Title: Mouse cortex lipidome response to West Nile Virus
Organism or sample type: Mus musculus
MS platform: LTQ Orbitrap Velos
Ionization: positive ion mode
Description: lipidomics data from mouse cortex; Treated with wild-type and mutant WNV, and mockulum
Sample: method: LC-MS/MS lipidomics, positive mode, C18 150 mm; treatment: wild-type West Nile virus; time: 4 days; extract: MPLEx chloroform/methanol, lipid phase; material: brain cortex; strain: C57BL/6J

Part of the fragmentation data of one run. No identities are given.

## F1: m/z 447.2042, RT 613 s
strong (>30%): 391.080 353.164
medium (5-30%): 429.226 289.090
weak (<5%): 335.164 141.022

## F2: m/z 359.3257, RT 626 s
strong (>30%): 314.169
medium (5-30%): 296.247 341.245
weak (<5%): 313.244 233.012 342.201

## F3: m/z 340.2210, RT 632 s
strong (>30%): 322.316
medium (5-30%): 216.110 338.201 240.113 194.187 323.132 280.331 270.241
weak (<5%): 216.965 284.083 255.020 191.013

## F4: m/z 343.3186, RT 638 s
strong (>30%): 325.181
medium (5-30%): 326.315 243.089 298.258 280.271 295.219 297.211 279.312
weak (<5%): 183.222 327.152 169.100 195.163

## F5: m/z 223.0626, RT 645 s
strong (>30%): 205.124 206.161
medium (5-30%): 71.039 167.038 187.176

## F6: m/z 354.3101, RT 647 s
strong (>30%): 337.268 309.249 103.023 175.061 336.230
medium (5-30%): 291.138 318.290 322.214 268.912 325.060 319.172 267.057 299.120 241.181 296.294 222.069 280.204 321.350 257.176 128.910 298.270 294.312

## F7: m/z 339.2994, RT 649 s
strong (>30%): 321.249 294.321 322.257
medium (5-30%): 298.047 293.308 210.035 254.071 255.142 224.144 228.183 177.176 311.907 252.184 244.018 276.248 324.403 269.193 104.942 265.115 83.068 246.986
weak (<5%): 233.255

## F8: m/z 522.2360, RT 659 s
strong (>30%): 449.185 505.164 504.325
medium (5-30%): 477.168 466.097 296.237 459.315 462.300 478.278 513.872
weak (<5%): 513.269 227.133 503.339 464.512 448.216 303.086 316.269 437.753

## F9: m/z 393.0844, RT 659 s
strong (>30%): 337.023 393.085
medium (5-30%): 223.099
weak (<5%): 206.073 163.015 239.047

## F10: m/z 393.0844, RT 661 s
strong (>30%): 336.974 222.991
medium (5-30%): 375.265 374.359 334.218
weak (<5%): 376.270 348.224 294.149 263.186

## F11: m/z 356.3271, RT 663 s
strong (>30%): 311.173 338.287 293.201
medium (5-30%): 339.253 256.131 320.328 253.156 268.005 228.133 346.921 326.140 229.012 204.065 233.119 310.379 199.119 216.005 185.975 227.082 313.188 285.184
weak (<5%): 249.023

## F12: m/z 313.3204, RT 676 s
strong (>30%): 142.127 172.108
medium (5-30%): 295.291

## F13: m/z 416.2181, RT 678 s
strong (>30%): 315.135 371.197
medium (5-30%): 233.083 234.087 249.115
weak (<5%): 151.111 128.953 398.198 206.072

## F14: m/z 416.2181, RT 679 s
strong (>30%): 371.157
medium (5-30%): 399.255 398.227
weak (<5%): 397.268 372.049

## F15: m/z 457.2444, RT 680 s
strong (>30%): 439.325 156.204 440.255 397.259
medium (5-30%): 372.176 394.219 421.331 401.209 399.109 374.303 411.274 157.199 233.190 425.152 412.367 393.216 383.177 370.025 448.286 320.380 270.305 373.250

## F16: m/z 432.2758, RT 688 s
strong (>30%): 415.202 349.142 320.850
medium (5-30%): 321.916 322.862 414.337 319.978 210.111 229.099 206.067 318.954 227.181 387.232
weak (<5%): 416.316 208.971 377.031 293.233 201.146

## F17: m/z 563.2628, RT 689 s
strong (>30%): 518.130 545.281 507.214 546.094 503.224 266.211
medium (5-30%): 505.180 552.158 487.142 520.188 320.205 292.221 504.196 521.320 353.267 519.038 465.233 531.420 434.213 478.240 506.118 554.865

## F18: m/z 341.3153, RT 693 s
strong (>30%): 269.171 323.251 278.233
medium (5-30%): 324.181 281.255 268.214 285.277 296.317 135.095 223.264 281.976 293.321 209.145 251.248 325.293 215.159 269.929 168.107 217.099 238.015 255.098 260.175

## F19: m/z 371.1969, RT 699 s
strong (>30%): 315.110
medium (5-30%): 259.129 354.992 241.047 129.075 147.045
weak (<5%): 326.274 353.237

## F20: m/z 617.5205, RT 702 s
strong (>30%): 600.352 599.407 320.236 532.834 608.908
medium (5-30%): 581.486 573.202 519.492 530.396 585.372 515.379 373.157 605.929 449.189 448.278 255.293 320.986 557.132 452.152 295.258 545.396 415.284

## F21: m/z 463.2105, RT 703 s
strong (>30%): 445.369 446.251
medium (5-30%): 416.870 444.313 431.285 418.273 407.172 400.370 197.022 164.873 403.105 352.329 436.784
weak (<5%): 317.145 405.248 327.299 211.070 367.183 428.479 358.326 363.248 413.323

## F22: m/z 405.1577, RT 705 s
strong (>30%): 349.098
medium (5-30%): 388.209 320.234 387.253

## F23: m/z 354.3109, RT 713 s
strong (>30%): 318.253 309.382
medium (5-30%): 336.247 267.034 337.237 175.181 291.212 296.303
weak (<5%): 312.220 213.101

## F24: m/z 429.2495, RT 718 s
strong (>30%): 98.984 208.953
medium (5-30%): 359.028 341.017 318.921
weak (<5%): 149.045

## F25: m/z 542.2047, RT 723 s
strong (>30%): 525.332 524.245 184.011
medium (5-30%): 497.401 498.367 264.241 479.376 484.434 457.042 496.384 302.167 483.208 507.245 320.094
weak (<5%): 482.197 493.693 221.066 533.432 198.009

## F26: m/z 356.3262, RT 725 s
strong (>30%): 311.315 338.280
medium (5-30%): 293.146 318.220 296.212 320.315 339.231
weak (<5%): 328.266 300.045 250.312 128.907 267.958 163.073

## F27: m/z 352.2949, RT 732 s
strong (>30%): 278.089
medium (5-30%): 194.068 277.085 193.064 128.953 270.241 260.079 234.062
weak (<5%): 335.260 282.156 130.086 280.257

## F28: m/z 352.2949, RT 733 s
strong (>30%): 278.052 334.167
medium (5-30%): 277.053 335.298 296.133 294.251 280.234 320.251 316.365 236.084 295.065 263.193
weak (<5%): 255.211 270.318 306.249

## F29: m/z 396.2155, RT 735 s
strong (>30%): 277.085 193.064
medium (5-30%): 318.210 336.221 378.231 233.059 259.075 147.080
weak (<5%): 249.091

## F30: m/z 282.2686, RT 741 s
strong (>30%): 265.214 247.187
medium (5-30%): 264.177 246.155
weak (<5%): 245.182

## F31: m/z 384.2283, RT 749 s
strong (>30%): 283.109 339.171
medium (5-30%): 227.046

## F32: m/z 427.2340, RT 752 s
strong (>30%): 269.166
medium (5-30%): 342.201 287.122 128.984
weak (<5%): 111.021 409.254 382.253

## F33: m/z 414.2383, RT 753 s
strong (>30%): 396.162 369.182 336.169 397.088
medium (5-30%): 354.163 313.133 352.150 351.220 255.250 405.942 333.314 269.274 270.306 314.229 358.341 370.168 412.499 328.861 356.317
weak (<5%): 302.260 130.032 227.105

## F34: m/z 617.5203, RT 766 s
strong (>30%): 600.435 599.488 320.191 581.537
medium (5-30%): 437.265 557.138 530.363 223.027 532.453 519.378 573.255 522.679 396.285 582.523 471.712 360.164 371.442 572.306 195.142 559.352 540.725 379.331

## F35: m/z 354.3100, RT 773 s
strong (>30%): 103.137 336.232 318.281 175.089 337.331 266.956 296.296
medium (5-30%): 308.242 309.271 354.313 225.228 284.021 239.150 279.329 278.281 294.237 152.830 143.998 207.095 311.186 298.130 240.097

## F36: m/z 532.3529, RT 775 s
strong (>30%): 375.171 431.234
medium (5-30%): 487.297 319.109

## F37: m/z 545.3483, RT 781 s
strong (>30%): 527.314 528.283 526.641 537.071 485.241
medium (5-30%): 447.258 487.366 363.255 483.968 460.205 173.084 500.433 307.096 311.082 390.247 398.393 510.216 391.047 343.297 431.674 269.253 309.223

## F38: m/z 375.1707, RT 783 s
strong (>30%): 319.109 375.171 263.046

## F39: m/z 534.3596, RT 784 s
strong (>30%): 433.240 377.177 376.174 489.302 432.237
medium (5-30%): 375.171 488.302
weak (<5%): 321.116 431.231 128.953

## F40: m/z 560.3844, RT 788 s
strong (>30%): 543.450 516.397 515.458 488.306 503.460
medium (5-30%): 475.980 487.303 321.245 486.271 477.259 282.111 526.293 318.183 501.246 403.281 441.369 525.266 411.279 390.331 517.216 277.162 518.519

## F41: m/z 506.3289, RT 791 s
strong (>30%): 489.422
medium (5-30%): 364.313 283.022 390.234 504.405 421.671 282.088 461.402
weak (<5%): 220.908 419.294

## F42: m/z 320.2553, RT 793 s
strong (>30%): 320.255
medium (5-30%): 264.050 263.047
weak (<5%): 303.170

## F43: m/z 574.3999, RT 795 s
strong (>30%): 529.371 487.353 516.326 556.553 389.327 555.747 557.549
medium (5-30%): 361.349 534.344 489.185 530.698 379.335 514.152 533.556 339.228 431.890 411.505 403.428 517.526 310.780 381.241 431.263

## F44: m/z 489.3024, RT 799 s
strong (>30%): 377.177 376.174
medium (5-30%): 433.240 320.112 321.115 375.172 471.277
weak (<5%): 319.110 432.232

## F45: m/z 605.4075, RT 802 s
strong (>30%): 547.407
medium (5-30%): 546.467 265.185 267.214 587.349 562.342
weak (<5%): 560.496 545.136 558.427 561.458 588.458

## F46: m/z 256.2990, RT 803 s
strong (>30%): 121.068 130.296
medium (5-30%): 196.091

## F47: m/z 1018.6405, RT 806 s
strong (>30%): 531.294 532.258
medium (5-30%): 912.492 933.409 974.457 876.656
weak (<5%): 922.972 832.223 958.411 884.555 931.334

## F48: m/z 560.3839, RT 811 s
strong (>30%): 515.397 487.243
medium (5-30%): 474.957 480.783 497.170 542.323 528.361 543.477 423.283 431.475 304.206 470.317 381.338 503.403 524.745 447.352 435.438 311.196 541.485 429.432 277.223 321.278

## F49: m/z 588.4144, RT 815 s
strong (>30%): 531.329 571.206 552.975 570.147
medium (5-30%): 588.412 503.266 544.145 548.192 543.292 525.333 488.373 547.121 487.212 498.390 529.344 572.100 545.215 494.274 528.395 549.670 474.346 527.408

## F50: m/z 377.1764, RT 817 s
strong (>30%): 321.115 377.177 320.112 265.052
medium (5-30%): 264.049 263.046
weak (<5%): 319.108

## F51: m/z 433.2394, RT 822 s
strong (>30%): 98.984
medium (5-30%): 210.950 208.952 244.997
weak (<5%): 147.116 377.089

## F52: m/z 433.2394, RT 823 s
strong (>30%): 377.142 376.161
medium (5-30%): 320.852 322.923 323.898 375.426
weak (<5%): 318.983 321.985 416.253

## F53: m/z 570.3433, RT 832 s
strong (>30%): 184.073 185.077
medium (5-30%): 186.077
weak (<5%): 385.272 106.050 227.200

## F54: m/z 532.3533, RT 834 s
strong (>30%): 376.174 432.237 375.171 488.300
medium (5-30%): 431.234
weak (<5%): 320.111 319.107

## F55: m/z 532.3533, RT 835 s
strong (>30%): 488.283
medium (5-30%): 432.195 487.398 431.230
weak (<5%): 488.922

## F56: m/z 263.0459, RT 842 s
strong (>30%): 245.121
medium (5-30%): 149.089 189.124 135.084 165.185 137.151 141.168
weak (<5%): 217.047 207.101 133.043 203.192 123.040 163.109 231.069 187.121 244.268

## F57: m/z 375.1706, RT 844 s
strong (>30%): 319.109 375.172 263.047

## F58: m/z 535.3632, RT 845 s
strong (>30%): 434.242 377.177 378.180 433.240 490.305 376.175
medium (5-30%): 432.237 535.366 489.301
weak (<5%): 375.179 321.115

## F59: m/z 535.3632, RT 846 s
strong (>30%): 490.313
medium (5-30%): 489.302 434.244 433.277

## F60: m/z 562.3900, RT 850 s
strong (>30%): 544.339 545.308 487.340 499.288 517.490 362.182 543.359 520.178
medium (5-30%): 404.311 488.538 413.205 530.412 341.251 506.310 254.853 360.277 518.763 470.492 498.551 416.159 476.996 527.120

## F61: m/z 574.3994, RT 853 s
strong (>30%): 529.316 389.244 556.375 487.335
medium (5-30%): 361.346 565.118 555.351 403.262 516.359 449.451 557.323 511.390 476.282 335.223 539.458 514.434 574.397
weak (<5%): 442.544 291.277 468.453 431.361 542.460

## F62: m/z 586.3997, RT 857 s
strong (>30%): 569.439 526.231 525.300
medium (5-30%): 568.472 487.474 530.260 578.163 547.349 527.303 512.273 541.483 431.274 467.775 540.668 542.871 523.404
weak (<5%): 464.702 276.152 370.351 239.221 501.505

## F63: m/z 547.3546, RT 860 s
strong (>30%): 184.073 186.077 185.076
medium (5-30%): 133.085 187.083 532.347 426.274 382.255
weak (<5%): 319.107 487.314 479.970 406.021 129.065 287.215 376.172 237.105 290.317 394.182 209.116 112.909 196.035 135.099
